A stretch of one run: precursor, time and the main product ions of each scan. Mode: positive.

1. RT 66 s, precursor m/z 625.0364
622.0281: 1000, 623.0316: 334, 540.0044: 188, 477.9878: 75, 558.0173: 59, 393.9710: 53, 455.9858: 51, 475.9949: 45, 541.0032: 39, 289.9442: 35, 413.9768: 31, 331.9527: 25, 478.9899: 23, 287.9439: 22, 559.0203: 21, 351.9589: 21

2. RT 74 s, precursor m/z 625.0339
622.0286: 1000, 623.0314: 424, 540.0050: 155, 477.9912: 71, 558.0156: 54, 541.0073: 44, 475.9958: 41, 393.9713: 38, 455.9881: 32, 413.9780: 29, 457.9825: 28, 331.9525: 26, 415.9753: 24, 289.9461: 21

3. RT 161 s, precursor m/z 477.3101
89.0591: 1000, 133.0850: 845, 177.1111: 822, 459.2789: 520, 134.0907: 481, 181.0518: 349, 267.1601: 326, 223.0889: 310, 95.0452: 287, 240.0582: 279, 117.0943: 271, 185.0728: 271, 249.1083: 271, 133.1239: 264, 239.0939: 256, 256.0392: 256, 107.0741: 248, 258.1466: 248, 279.1458: 248, 211.0578: 233, 265.1121: 233, 291.1341: 233, 463.2133: 225, 221.1351: 217, 307.0983: 202, 460.2799: 178, 307.1352: 171, 242.1368: 155

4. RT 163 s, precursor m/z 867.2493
285.0221: 1000, 156.0121: 519, 287.0168: 405, 249.1114: 241, 286.0230: 165, 158.0069: 55, 108.0441: 55, 219.1031: 47, 519.1476: 43, 621.1815: 42, 605.2123: 42, 250.1138: 40, 268.1594: 32, 288.0168: 32, 527.0948: 31, 549.1501: 29, 157.0138: 28, 233.1184: 28, 248.1349: 28, 469.2005: 26, 155.9860: 25, 130.0138: 25, 189.0904: 25, 289.0154: 25, 268.1248: 24, 307.0405: 24, 522.1868: 24, 538.1155: 24

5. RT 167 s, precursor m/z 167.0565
133.0139: 1000, 151.0264: 581, 156.9966: 385, 153.0232: 378, 149.0481: 273, 133.0504: 210, 139.1321: 210, 152.0246: 203, 134.0125: 196, 115.0033: 182

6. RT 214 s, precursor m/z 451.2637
451.2680: 1000, 449.2475: 215, 449.2058: 190, 139.0735: 163, 435.2738: 163, 215.0618: 156, 401.1041: 156, 393.2218: 135, 259.0851: 126, 337.1704: 123, 291.6782: 117, 434.2572: 110, 140.0663: 107, 290.1531: 107, 93.0734: 104, 211.0985: 104, 267.1574: 104, 249.1430: 101, 268.1576: 101, 431.3219: 101, 193.1347: 98, 203.0674: 98, 245.1355: 98, 249.0916: 98, 191.0123: 95, 250.1205: 95, 251.1120: 95, 284.0962: 95

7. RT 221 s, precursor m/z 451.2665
451.2644: 1000, 449.2445: 279, 251.1216: 245, 449.2080: 193, 335.1855: 164, 147.0787: 125, 393.1848: 115, 221.0885: 112, 274.0826: 112, 432.2486: 109, 138.0982: 107, 433.2538: 107, 435.2639: 107, 244.0799: 102, 267.1562: 102, 279.1201: 96, 111.0774: 91, 252.1303: 91, 263.1437: 91, 265.1560: 89, 155.0723: 86, 222.1664: 86, 272.0128: 86, 293.1288: 86, 363.3955: 86, 249.1128: 83, 435.2293: 83, 141.0985: 81

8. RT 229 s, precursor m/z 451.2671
451.2667: 1000, 449.2458: 261, 393.2226: 187, 335.1829: 180, 225.1096: 109, 391.2068: 109, 433.2525: 104, 189.1123: 92, 364.2310: 92, 433.2200: 92, 173.1085: 90, 175.1266: 90, 136.0836: 88, 79.0551: 85, 245.1388: 83, 309.1973: 83, 335.0657: 83, 167.0960: 81, 224.1088: 81, 269.0190: 81, 154.0547: 79, 336.1955: 79, 121.0273: 74, 223.1023: 72, 393.2695: 72, 136.0673: 69, 173.1373: 69, 183.1004: 69

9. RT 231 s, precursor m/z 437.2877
437.2880: 1000, 435.2369: 559, 435.2690: 393, 377.2285: 169, 178.0560: 126, 394.2299: 111, 240.1077: 98, 419.2723: 96, 163.0408: 93, 183.0762: 93, 266.1131: 93, 99.0432: 91, 239.1397: 91, 145.0690: 88, 296.1951: 88, 434.2798: 88, 200.1187: 86, 279.0919: 86, 333.1657: 86, 257.1718: 83, 319.0764: 83, 326.1621: 83, 93.0753: 81, 212.1305: 81, 260.1729: 81, 321.1750: 81, 417.2607: 81, 271.1366: 78

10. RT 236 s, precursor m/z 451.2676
451.2638: 1000, 449.2529: 315, 393.2295: 139, 151.0760: 125, 345.0506: 121, 291.1240: 111, 253.1351: 109, 249.1272: 104, 333.1563: 102, 335.1822: 100, 191.1086: 95, 209.1177: 91, 347.1772: 88, 107.0862: 86, 252.1317: 86, 265.1463: 86, 351.2148: 86, 98.1041: 84, 293.1835: 84, 108.0942: 81, 149.0974: 81, 217.1490: 81, 242.0308: 81, 121.0646: 79, 154.9409: 79, 165.0777: 79, 305.8832: 79, 359.6508: 79

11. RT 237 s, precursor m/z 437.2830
437.2887: 1000, 435.2750: 535, 435.2429: 137, 420.2804: 103, 251.1294: 101, 377.2363: 97, 419.2769: 97, 237.1053: 84, 417.2647: 82, 249.1461: 75, 285.0972: 68, 93.0714: 66, 334.2134: 66, 377.2085: 66, 142.1029: 62, 195.0907: 62, 276.1437: 62, 339.0583: 62, 180.0735: 60, 307.1463: 60, 335.1096: 60, 143.0302: 59, 163.0485: 59, 167.1104: 59, 189.1206: 59, 204.9788: 59, 389.1968: 59, 174.1256: 57

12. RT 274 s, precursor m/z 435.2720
435.2719: 1000, 433.2539: 261, 227.1313: 223, 277.1355: 180, 229.1382: 177, 189.1128: 147, 319.1884: 147, 318.1734: 144, 417.2635: 129, 399.2435: 127, 245.1455: 122, 335.1848: 114, 186.0141: 111, 323.0948: 106, 132.0073: 104, 283.1101: 104, 84.0779: 99, 110.1057: 96, 332.1342: 96, 241.0775: 89, 250.1561: 86, 251.1598: 86, 375.2282: 86, 406.9319: 86, 101.0971: 84, 147.1149: 84, 161.0963: 84, 109.0612: 81

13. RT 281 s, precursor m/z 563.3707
563.3720: 1000, 561.3358: 154, 251.1263: 95, 189.0897: 85, 447.2676: 80, 449.1836: 75, 227.1405: 67, 97.1046: 64, 177.0551: 64, 371.1542: 60, 235.0583: 57, 239.1304: 57, 359.1850: 52, 291.1472: 51, 144.0968: 50, 221.0784: 48, 143.1088: 47, 163.1120: 47, 321.1143: 47, 505.3120: 47, 107.0862: 46, 193.0882: 46, 351.1747: 46, 487.2817: 46, 159.1103: 44, 321.1643: 44, 207.1371: 43, 335.1861: 43

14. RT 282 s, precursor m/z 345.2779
240.2323: 1000, 241.2348: 228, 226.2168: 117, 183.1746: 96, 242.2392: 29, 95.0866: 27, 109.1022: 22

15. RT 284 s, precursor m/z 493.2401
493.2418: 1000, 305.1382: 225, 491.2668: 154, 161.0963: 147, 238.1890: 113, 249.1135: 92, 284.1229: 92, 132.9770: 90, 99.0472: 87, 130.0810: 87, 81.0345: 85, 140.0663: 85, 425.2101: 85, 163.0713: 83, 261.1180: 83, 317.2151: 83, 268.9734: 80, 93.0714: 78, 127.1114: 78, 156.0957: 78, 233.0719: 78, 132.0600: 76, 227.1315: 76, 239.1458: 76, 252.1823: 76, 269.1334: 76, 295.2328: 76, 77.0302: 71

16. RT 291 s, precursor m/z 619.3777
540.0054: 1000, 558.0170: 586, 477.9882: 532, 393.9738: 479, 415.9733: 320, 475.9952: 308, 413.9754: 258, 455.9851: 251, 411.9797: 169, 541.0038: 158, 331.9554: 156, 351.9617: 134, 619.3799: 121, 247.9303: 113, 267.9391: 108, 290.9246: 107, 457.9817: 106, 289.9433: 97, 617.3615: 95, 416.9643: 90, 329.9526: 87, 373.9633: 87, 559.0188: 87, 227.1242: 83, 494.0108: 83, 353.9595: 72, 363.2093: 71, 475.9481: 68

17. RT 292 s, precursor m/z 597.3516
597.3578: 1000, 595.2986: 171, 125.0943: 137, 595.3422: 135, 147.0788: 132, 291.1852: 127, 391.2109: 112, 397.1891: 107, 479.2689: 104, 222.1160: 99, 268.1967: 99, 287.2061: 99, 197.0398: 94, 247.1416: 92, 379.2470: 92, 378.1929: 89, 407.2013: 89, 133.1000: 86, 393.2223: 86, 451.2339: 86, 223.2512: 84, 249.1398: 84, 254.1247: 84, 344.8879: 84, 123.0778: 81, 207.1404: 81, 225.1088: 81, 243.1506: 81

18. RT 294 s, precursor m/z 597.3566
597.3597: 1000, 293.1338: 132, 227.1275: 130, 281.1334: 117, 494.9963: 112, 423.2011: 110, 206.1352: 95, 189.1274: 92, 595.3434: 92, 135.1190: 90, 153.1120: 90, 179.0808: 90, 479.2632: 90, 244.1485: 87, 313.0966: 87, 439.2283: 87, 144.9659: 85, 184.0708: 85, 370.2649: 85, 93.0734: 82, 125.0943: 82, 195.1042: 82, 159.1133: 80, 163.0536: 80, 209.1051: 80, 265.1464: 80, 271.1531: 80, 313.1543: 80

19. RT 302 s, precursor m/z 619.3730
540.0063: 1000, 477.9894: 405, 558.0143: 392, 475.9935: 315, 393.9724: 288, 455.9876: 193, 413.9777: 157, 415.9739: 157, 331.9545: 144, 351.9624: 125, 274.9319: 91, 125.0939: 89, 289.9432: 89, 478.9906: 88, 287.9452: 83, 290.9236: 75, 291.9428: 72, 311.9497: 71, 411.9850: 68, 541.0042: 68, 602.0196: 67, 125.9909: 58, 353.9543: 58, 127.9861: 55, 457.9825: 54, 123.9966: 53, 289.9935: 53, 352.9427: 52

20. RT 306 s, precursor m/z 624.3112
622.0276: 1000, 540.0070: 153, 477.9889: 81, 475.9935: 62, 393.9699: 49, 541.0099: 49, 558.0148: 49, 413.9796: 44, 455.9873: 39, 624.3069: 38, 331.9553: 32, 415.9722: 31, 351.9615: 29, 457.9834: 25

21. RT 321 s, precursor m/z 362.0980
321.0644: 1000, 151.0402: 814, 303.0546: 630, 229.0868: 556, 285.0424: 250, 267.0344: 239, 105.0324: 195, 322.0663: 153, 278.0453: 128, 274.0149: 125, 152.0413: 108, 230.0866: 96, 304.0554: 95, 301.0165: 90, 223.0042: 70, 314.9904: 68, 319.0235: 65, 125.1009: 63, 215.0198: 61, 260.0341: 59, 323.0676: 57, 224.0135: 56, 268.0390: 54, 292.0251: 54, 289.0313: 53, 321.0261: 53, 305.0513: 51, 306.0454: 50

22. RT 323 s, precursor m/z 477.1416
321.0644: 1000, 229.0866: 926, 303.0536: 656, 151.0393: 581, 285.0448: 261, 267.0324: 220, 322.0677: 200, 105.0334: 165, 230.0899: 143, 304.0583: 104, 152.0441: 89, 268.0367: 60, 106.0366: 58, 286.0463: 46, 305.0574: 35, 278.0467: 34, 325.0558: 30, 231.0909: 30, 303.0125: 30, 274.0160: 23, 306.0487: 21

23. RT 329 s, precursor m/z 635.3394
635.3405: 1000, 249.1097: 334, 633.3580: 212, 475.2291: 141, 227.1264: 137, 447.2334: 124, 250.1131: 111, 409.2207: 105, 151.0735: 101, 411.2350: 99, 401.2261: 96, 93.0714: 94, 410.2192: 92, 171.1021: 88, 81.0776: 86, 448.2379: 86, 201.0913: 83, 268.1835: 77, 277.1406: 77, 295.2122: 77, 301.1163: 77, 332.1885: 77, 391.2422: 77, 405.2790: 77, 592.3237: 77, 460.2284: 75, 353.1954: 73, 397.2207: 73

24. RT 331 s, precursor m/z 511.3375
511.3381: 1000, 467.2619: 173, 509.3195: 133, 147.1197: 110, 247.1758: 91, 469.2971: 91, 151.0808: 89, 129.1016: 87, 289.1816: 87, 399.2308: 87, 245.0327: 80, 199.1558: 76, 233.2116: 76, 105.0641: 74, 136.0463: 74, 349.1388: 74, 131.0822: 72, 377.1613: 72, 481.1159: 72, 223.1290: 70, 361.2611: 70, 119.0483: 68, 167.1024: 68, 217.0462: 68, 217.1236: 68, 242.1019: 68, 468.2762: 68, 174.1003: 66

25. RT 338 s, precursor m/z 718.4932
199.1698: 1000, 200.1728: 254, 715.4504: 97, 201.1718: 90, 89.0609: 85, 715.4016: 83, 716.4808: 74, 716.3757: 73, 125.0630: 71, 227.1301: 71, 355.2155: 64, 463.2724: 63, 189.1150: 59, 195.0989: 59, 171.1151: 57, 337.1686: 57, 531.3415: 55, 175.0803: 52, 263.0846: 52, 133.0881: 49, 149.0755: 49, 572.2331: 49, 379.6541: 48, 475.2391: 48, 118.9919: 47, 218.1213: 47, 571.4045: 47, 243.2715: 45

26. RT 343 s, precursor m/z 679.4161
679.4191: 1000, 677.3622: 201, 184.0729: 116, 401.2154: 110, 167.1089: 109, 491.2500: 105, 249.1094: 99, 325.2230: 92, 89.0580: 83, 93.0675: 83, 355.0954: 79, 491.3130: 79, 449.2570: 77, 227.1263: 70, 512.5342: 70, 180.1108: 68, 296.9563: 68, 168.1273: 66, 249.1440: 66, 305.1903: 66, 315.1434: 66, 437.2727: 66, 193.0985: 64, 231.1417: 64, 468.3209: 64, 125.0920: 63, 410.1922: 63, 451.2354: 63

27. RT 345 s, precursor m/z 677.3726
677.3715: 1000, 515.3179: 181, 227.1287: 160, 215.1203: 128, 241.1918: 126, 355.1855: 118, 315.2813: 116, 147.1135: 107, 293.1286: 107, 167.1086: 103, 439.2864: 95, 147.0822: 93, 275.1550: 93, 295.2043: 79, 635.3688: 77, 639.4100: 77, 107.0893: 75, 241.1490: 75, 263.1363: 75, 206.1322: 73, 535.0662: 73, 179.1100: 71, 361.2403: 71, 577.2938: 71, 229.1513: 69, 233.1163: 69, 443.2605: 69, 379.2029: 67

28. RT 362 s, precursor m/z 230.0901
151.0399: 1000, 95.0489: 350, 105.0351: 223, 152.0432: 146, 108.0206: 125, 123.0588: 64, 212.1977: 56, 77.0400: 53, 106.0338: 53, 134.9824: 52, 135.0449: 52, 107.0458: 50, 124.0452: 50, 172.0909: 50, 153.0467: 44, 189.1163: 44, 168.0538: 36

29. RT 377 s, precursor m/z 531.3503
531.3511: 1000, 99.0432: 82, 239.1272: 76, 513.3446: 65, 371.2422: 63, 180.1107: 60, 185.1334: 59, 351.7073: 59, 171.1203: 57, 529.3568: 57, 177.0875: 56, 183.1084: 54, 83.0820: 51, 184.0744: 51, 311.2561: 51, 343.2446: 51, 513.2311: 51, 235.0551: 50, 265.2207: 50, 136.0789: 48, 277.1936: 48, 295.1607: 48, 327.2336: 48, 333.1452: 48, 121.1000: 46, 171.0760: 46, 187.1211: 46, 235.1666: 46

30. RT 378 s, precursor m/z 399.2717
283.2628: 1000, 296.2961: 268, 399.2702: 219, 284.2646: 106, 105.0699: 62, 397.2602: 54, 97.0633: 51, 95.0889: 43, 136.1300: 42, 379.3165: 39, 128.9025: 37, 363.2814: 37, 96.0555: 36, 159.1910: 36, 253.1951: 36, 123.1141: 35, 235.2047: 35, 110.1077: 34, 297.3015: 34, 283.1549: 27, 282.2504: 25

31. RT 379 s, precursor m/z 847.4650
847.4628: 1000, 151.1469: 148, 429.1797: 146, 184.0757: 117, 285.1038: 112, 309.2728: 112, 323.1586: 112, 733.3794: 112, 591.2263: 104, 175.0976: 99, 354.2216: 99, 173.0273: 97, 178.0933: 97, 227.1259: 97, 149.1022: 95, 310.2872: 92, 650.0159: 92, 89.0619: 90, 151.1102: 90, 555.3106: 90, 590.4833: 90, 845.4340: 90, 685.4069: 87, 197.1152: 85, 245.1013: 85, 448.3144: 85, 187.0694: 83, 211.1111: 83

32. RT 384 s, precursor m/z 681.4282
681.4349: 1000, 679.4220: 463, 383.2063: 149, 495.2835: 146, 178.1121: 125, 133.0861: 115, 679.3344: 103, 187.1040: 101, 191.1448: 101, 213.1172: 98, 419.2483: 96, 626.4610: 94, 147.1174: 91, 233.1206: 91, 139.0547: 89, 661.4435: 89, 294.2244: 86, 311.1370: 84, 355.1483: 84, 375.2169: 84, 456.2982: 84, 527.3284: 84, 188.1123: 79, 217.0229: 79, 249.2028: 79, 462.2688: 79, 87.0603: 77, 96.0888: 77

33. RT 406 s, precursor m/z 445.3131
443.3342: 1000, 255.2334: 88, 107.0821: 31, 389.2638: 26, 445.3132: 25, 256.2074: 24, 135.0982: 23, 309.2819: 23, 95.0834: 23, 443.2373: 22, 332.2651: 21, 360.1573: 21, 123.0845: 20

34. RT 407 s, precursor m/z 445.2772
443.3338: 1000, 255.2327: 159, 445.2755: 76, 309.2791: 52, 393.2263: 35, 160.1247: 34, 171.1178: 34, 271.1662: 33, 333.1788: 33, 108.0558: 32, 101.0694: 30, 159.1133: 30, 161.1343: 30, 310.2769: 30, 331.2203: 30, 181.0841: 29, 281.1334: 29, 377.2073: 29, 442.7662: 29, 177.0002: 28, 259.1749: 28, 409.3165: 28, 250.1697: 26, 237.1179: 25, 135.1129: 23, 443.4226: 22, 256.2379: 21

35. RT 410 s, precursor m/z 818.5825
255.2331: 1000, 256.2347: 216, 311.2598: 140, 255.1899: 138, 177.1115: 97, 175.0977: 93, 281.1066: 93, 184.0739: 86, 427.2901: 86, 122.0878: 84, 150.1375: 84, 633.4244: 82, 125.0965: 76, 257.2388: 74, 231.1483: 72, 521.2975: 72, 620.3910: 72, 816.4764: 72, 104.0376: 70, 227.1317: 70, 279.1988: 70, 511.3405: 70, 513.2787: 70, 209.1136: 68, 304.1477: 68, 310.1711: 68, 149.0989: 66, 185.0485: 66

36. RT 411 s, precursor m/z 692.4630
692.4625: 1000, 255.2343: 34, 283.2626: 34, 256.2354: 24, 257.2364: 23, 463.2480: 20

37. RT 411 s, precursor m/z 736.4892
736.4896: 1000, 733.4645: 179, 734.4345: 125, 427.2998: 108, 177.1122: 106, 257.2338: 104, 256.2345: 93, 332.2105: 90, 227.1240: 86, 101.0591: 78, 545.2860: 76, 575.3437: 76, 233.0811: 75, 541.3127: 75, 171.1048: 69, 154.1290: 65, 229.1937: 65, 435.3015: 65, 425.1528: 63, 450.2938: 63, 135.0495: 62, 217.1931: 62, 167.1013: 60, 213.1212: 60, 637.4407: 60, 717.4930: 60, 111.0732: 58, 337.2091: 58

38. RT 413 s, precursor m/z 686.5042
255.2329: 1000, 256.2354: 236, 227.1300: 128, 683.4482: 90, 665.4297: 72, 669.4781: 59, 228.1311: 58, 683.4877: 57, 387.2350: 56, 415.2250: 52, 397.2207: 48, 143.1112: 47, 171.1026: 47, 189.1125: 46, 590.4302: 46, 125.0971: 44, 257.2423: 44, 97.1019: 43, 349.2607: 43, 395.2072: 43, 307.2623: 41, 481.3458: 40, 630.4260: 39, 289.1736: 38, 151.1169: 37, 341.2510: 37, 105.0680: 36, 187.1047: 36

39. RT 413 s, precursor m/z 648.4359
648.4362: 1000, 419.2212: 60, 646.2800: 54, 109.1016: 52, 144.0753: 47, 333.1470: 43, 378.2239: 43, 133.0885: 39, 283.2651: 38, 645.2893: 35, 184.0745: 34, 337.1129: 34, 646.3947: 31, 261.1503: 29, 102.0676: 28, 207.2087: 28, 255.2244: 28, 315.1613: 28, 95.0841: 27, 645.4030: 27, 137.1380: 27, 173.0955: 27, 199.0941: 27, 531.3249: 27, 94.0654: 26, 131.0746: 26, 310.2067: 26, 424.2170: 26

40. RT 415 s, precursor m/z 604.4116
604.4113: 1000, 283.2614: 137, 601.3685: 89, 165.0943: 73, 601.4040: 66, 319.2357: 61, 333.1459: 59, 407.2094: 59, 154.0968: 58, 295.1132: 56, 135.1167: 55, 97.0674: 53, 187.1132: 53, 367.2401: 53, 547.3621: 52, 602.8693: 52, 586.3274: 50, 351.2136: 49, 102.0727: 48, 163.1299: 48, 134.0701: 46, 417.2324: 46, 585.8379: 46, 333.1986: 45, 381.2782: 45, 391.2960: 45, 400.2272: 45, 125.0832: 43

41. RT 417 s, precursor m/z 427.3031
311.2951: 1000, 427.3040: 742, 324.3267: 325, 312.2961: 135, 109.1022: 93, 297.2824: 76, 325.3235: 71, 122.1142: 70, 309.2826: 64, 109.0640: 54, 265.1527: 54, 233.2299: 51, 215.1814: 49, 369.2996: 49, 256.2209: 48, 73.9264: 47, 117.0685: 47, 177.1591: 47, 191.1113: 47, 229.1875: 47, 327.2959: 47, 231.2209: 45, 309.2148: 44, 353.1131: 44, 175.1508: 42, 95.0854: 38, 342.1747: 36, 119.0814: 35

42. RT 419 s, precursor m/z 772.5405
171.1379: 1000, 227.1283: 292, 184.0773: 223, 311.2989: 178, 661.5411: 109, 151.1469: 100, 731.4284: 100, 177.0560: 95, 113.0611: 92, 149.0973: 92, 87.0435: 90, 215.1661: 90, 201.1110: 85, 416.2563: 85, 451.3258: 85, 309.2780: 83, 187.1130: 81, 205.1869: 81, 235.1742: 81, 245.1450: 81, 261.0568: 81, 262.2003: 81, 289.1767: 81, 307.6758: 81, 323.2562: 81, 175.1003: 78, 422.2993: 78, 617.5715: 78

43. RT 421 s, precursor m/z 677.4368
283.2635: 1000, 284.2667: 206, 675.4449: 170, 493.3230: 147, 177.1142: 139, 675.3730: 131, 333.1432: 129, 172.1117: 126, 199.1503: 126, 285.2788: 124, 519.3647: 121, 616.4186: 119, 387.2349: 116, 240.1076: 111, 186.0848: 108, 227.1257: 108, 219.0960: 106, 334.1491: 103, 189.1726: 101, 198.0849: 101, 436.3323: 101, 169.0971: 98, 409.1766: 98, 89.0586: 95, 221.1493: 95, 247.0852: 95, 420.3457: 95, 474.8121: 95

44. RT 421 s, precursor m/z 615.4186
615.4257: 1000, 311.2927: 250, 283.2627: 156, 227.1255: 147, 89.0608: 128, 173.1033: 117, 377.2021: 107, 541.9659: 107, 613.3597: 94, 309.2744: 92, 205.1442: 85, 255.1478: 81, 271.1967: 81, 285.1496: 81, 218.1214: 79, 251.0767: 79, 184.0745: 77, 177.1154: 75, 133.0879: 73, 311.2106: 73, 323.2017: 73, 339.1939: 73, 539.3636: 73, 107.0633: 70, 167.1089: 70, 254.1436: 70, 284.2713: 70, 374.7269: 70

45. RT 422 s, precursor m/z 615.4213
283.2649: 1000, 311.2943: 360, 284.2675: 295, 615.4265: 272, 177.1130: 155, 571.3426: 140, 243.1301: 130, 229.1603: 127, 283.1749: 124, 89.0610: 114, 140.0670: 111, 221.1405: 111, 291.1864: 109, 386.2752: 109, 248.2196: 104, 242.1126: 101, 105.0679: 98, 133.1089: 98, 219.1667: 98, 144.0800: 96, 191.1773: 96, 209.1279: 96, 439.3168: 93, 223.1533: 91, 330.2423: 91, 133.0788: 88, 312.2924: 88, 367.2168: 88

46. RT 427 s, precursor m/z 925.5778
615.4242: 1000, 616.4254: 492, 333.1475: 314, 311.2925: 125, 617.4286: 117, 334.1515: 104, 923.5746: 79, 525.2950: 71, 193.0931: 68, 923.5286: 67, 921.5792: 54, 223.1292: 49, 183.1031: 47, 251.1808: 47, 271.1562: 47, 321.1179: 47, 335.1533: 47, 507.2148: 47, 87.0547: 46, 319.2328: 46, 167.0677: 45, 377.1904: 45, 613.4506: 45, 191.1251: 43, 277.1009: 43, 301.1958: 43, 312.1685: 43, 607.3406: 43

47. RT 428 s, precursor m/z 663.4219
333.1464: 1000, 353.2664: 456, 334.1495: 236, 354.2689: 116, 661.4396: 32, 660.4551: 24, 335.1486: 20

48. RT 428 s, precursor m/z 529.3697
529.3696: 1000, 319.2262: 135, 203.1803: 45, 283.2587: 32, 233.1180: 27, 265.2921: 25, 177.0584: 23, 110.1056: 21, 81.0722: 21, 97.1026: 20, 343.1922: 20, 435.0892: 20, 133.0918: 19, 169.1566: 19, 215.1297: 19, 135.0864: 18, 163.1459: 18, 190.1681: 18, 209.1251: 18, 145.1097: 18, 295.2156: 18, 107.0841: 17, 147.1172: 17, 198.1454: 17, 199.1474: 17, 201.1629: 17, 151.1151: 17, 301.1785: 17

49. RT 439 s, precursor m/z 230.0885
151.0393: 1000, 105.0336: 346, 203.0773: 135, 204.0779: 128, 152.0436: 97, 94.0074: 83, 149.0729: 83, 77.0406: 81, 123.0456: 81, 186.1956: 81, 124.0847: 76, 169.0543: 73, 181.0634: 73, 77.0249: 71, 149.1338: 71, 189.1136: 57

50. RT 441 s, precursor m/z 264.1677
121.0289: 1000, 139.0397: 194, 122.0318: 122, 140.0423: 23, 93.0347: 22

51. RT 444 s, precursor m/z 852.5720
849.5588: 1000, 850.5542: 761, 455.3349: 567, 283.2665: 500, 121.1012: 492, 284.2690: 485, 189.1153: 358, 269.1335: 291, 491.3267: 291, 551.3106: 291, 151.1103: 284, 177.0479: 284, 808.0145: 284, 130.0924: 269, 133.0651: 269, 337.1213: 261, 467.1756: 261, 665.4657: 261, 836.7331: 254, 169.1152: 246, 347.1364: 246, 510.2469: 246, 527.2689: 246, 849.4424: 246, 152.0985: 239, 169.0893: 239, 231.1272: 239, 285.2732: 239

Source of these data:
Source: Homo sapiens
Instrument: maXis
Study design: Skin swab metabolomics from transplant recipients on immunosuppressant therapy. Swabs were taken from face, hand and axilla at two visits (clinic ). The design supports comparing body sites within the same subjects.
Preparation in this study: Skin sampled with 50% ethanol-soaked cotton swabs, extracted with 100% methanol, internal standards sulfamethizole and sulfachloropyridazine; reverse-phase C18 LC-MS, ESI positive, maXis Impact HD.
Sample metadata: treatment: immunosuppressant therapy after organ transplant; time: clinic visit; material: face skin swab; method: reverse phase C18, ESI positive, maXis Impact HD; side: Right; clinical group: transplant recipients, chronic illness; extract: methanol 100%
Project: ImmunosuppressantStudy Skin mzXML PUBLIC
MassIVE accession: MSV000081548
